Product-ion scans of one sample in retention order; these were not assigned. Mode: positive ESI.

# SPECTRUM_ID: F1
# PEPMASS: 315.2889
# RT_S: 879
55.055; 318 / 57.034; 472 / 57.071; 398
62.061; 99 / 67.055; 47 / 69.071; 1000
70.074; 55 / 71.086; 312 / 75.045; 496
81.070; 55 / 83.086; 875 / 84.089; 50
85.102; 147 / 87.044; 15 / 93.055; 269
95.086; 62 / 97.101; 993 / 98.105; 69
109.101; 38 / 111.117; 333 / 112.120; 45
125.132; 42

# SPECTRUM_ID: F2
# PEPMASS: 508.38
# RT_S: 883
111.117; 12 / 125.000; 225 / 132.101; 14
172.096; 11 / 181.025; 29 / 184.073; 1000
185.076; 29 / 295.244; 13 / 367.319; 30
447.274; 13 / 506.406; 48 / 508.373; 142

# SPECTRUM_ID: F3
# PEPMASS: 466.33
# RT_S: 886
97.102; 46 / 104.107; 805 / 125.000; 44
141.999; 306 / 155.010; 90 / 168.078; 133
184.073; 208 / 199.020; 347 / 233.226; 39
251.236; 40 / 280.263; 235 / 292.299; 99
293.302; 45 / 294.315; 1000 / 295.318; 249
298.273; 49 / 310.309; 41 / 312.325; 358
313.328; 84 / 325.273; 48 / 392.291; 67
448.311; 62

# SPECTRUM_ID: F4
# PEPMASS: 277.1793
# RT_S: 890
57.071; 115 / 107.967; 69 / 149.023; 628
177.128; 18 / 179.106; 76 / 219.137; 16
235.169; 1000 / 236.172; 197 / 277.179; 340

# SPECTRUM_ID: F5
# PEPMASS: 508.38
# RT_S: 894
106.050; 12 / 125.000; 260 / 132.102; 12
172.095; 10 / 181.025; 29 / 184.073; 1000
185.077; 42 / 199.036; 26 / 367.319; 23
447.273; 31 / 506.402; 50 / 508.374; 167

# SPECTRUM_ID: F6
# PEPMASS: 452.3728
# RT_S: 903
60.045; 473 / 67.055; 56 / 69.071; 36
81.070; 86 / 83.086; 28 / 86.097; 45
88.040; 166 / 93.070; 24 / 95.086; 87
97.101; 22 / 104.107; 331 / 106.050; 1000
107.053; 36 / 107.086; 22 / 109.101; 49
121.101; 27 / 123.117; 23 / 125.000; 22
135.117; 20 / 184.073; 74 / 358.272; 22
359.276; 19

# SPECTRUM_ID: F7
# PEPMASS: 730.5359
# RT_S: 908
55.055; 218 / 57.071; 212 / 67.055; 444
69.070; 697 / 71.086; 162 / 79.055; 116
81.070; 702 / 83.086; 645 / 85.102; 146
86.097; 136 / 93.070; 228 / 95.086; 975
97.101; 457 / 107.086; 211 / 109.101; 475
111.117; 150 / 121.101; 412 / 123.117; 159
135.117; 344 / 149.132; 192 / 184.073; 1000
294.278; 105

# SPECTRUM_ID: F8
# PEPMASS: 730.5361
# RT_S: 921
55.055; 213 / 57.071; 204 / 67.055; 462
69.071; 681 / 71.086; 170 / 79.055; 103
81.070; 735 / 83.086; 629 / 85.102; 129
86.097; 157 / 93.070; 216 / 95.086; 899
97.102; 456 / 107.086; 196 / 109.101; 494
111.117; 140 / 121.101; 410 / 123.117; 177
135.117; 312 / 149.132; 147 / 184.073; 1000
589.519; 101

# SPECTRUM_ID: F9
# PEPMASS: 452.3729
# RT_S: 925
60.045; 458 / 67.055; 68 / 69.071; 38
71.086; 19 / 81.070; 90 / 83.086; 38
86.097; 34 / 88.040; 170 / 93.070; 28
95.086; 103 / 97.102; 29 / 104.107; 244
106.050; 1000 / 107.053; 39 / 107.086; 24
109.101; 51 / 121.101; 28 / 123.117; 28
125.000; 21 / 135.116; 19 / 184.073; 54
358.273; 24

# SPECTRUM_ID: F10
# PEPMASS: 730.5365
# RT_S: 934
55.055; 214 / 57.071; 174 / 67.055; 481
69.070; 668 / 71.086; 135 / 79.055; 112
81.070; 704 / 83.086; 553 / 85.102; 98
86.097; 130 / 93.070; 238 / 95.086; 910
97.101; 433 / 107.086; 210 / 109.101; 456
111.117; 156 / 121.101; 361 / 123.117; 153
135.117; 342 / 149.132; 173 / 184.073; 1000
294.278; 84

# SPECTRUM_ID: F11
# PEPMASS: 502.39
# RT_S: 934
104.107; 751 / 105.111; 19 / 132.102; 34
146.981; 61 / 149.059; 36 / 152.070; 19
161.059; 36 / 163.075; 18 / 164.070; 47
173.060; 73 / 175.075; 28 / 193.049; 72
236.149; 81 / 439.355; 35 / 443.252; 333
444.256; 88 / 445.268; 1000 / 456.383; 307
457.386; 118 / 458.399; 26 / 500.390; 19
502.389; 448

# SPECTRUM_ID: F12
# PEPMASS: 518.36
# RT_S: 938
109.101; 18 / 142.026; 12 / 146.981; 17
155.010; 49 / 184.073; 27 / 195.002; 11
299.061; 24 / 346.346; 76 / 347.350; 25
348.361; 1000 / 364.356; 53 / 365.360; 16
366.372; 459 / 446.338; 94 / 457.268; 29
458.272; 18 / 459.283; 296 / 460.287; 76
502.365; 86

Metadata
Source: Nostoc punctiforme
Acquired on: Q Exactive
Study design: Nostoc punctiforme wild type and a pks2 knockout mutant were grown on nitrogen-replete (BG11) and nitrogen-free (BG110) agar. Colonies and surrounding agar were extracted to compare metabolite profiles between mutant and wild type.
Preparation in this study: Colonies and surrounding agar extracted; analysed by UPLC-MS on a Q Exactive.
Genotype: wild type
Strain: ATCC 29133 (PCC 73102)
Medium: BG11 agar (with nitrogen)
Extract: colony and surrounding agar
Study: Nostoc punctiforme ATCC 29133
MassIVE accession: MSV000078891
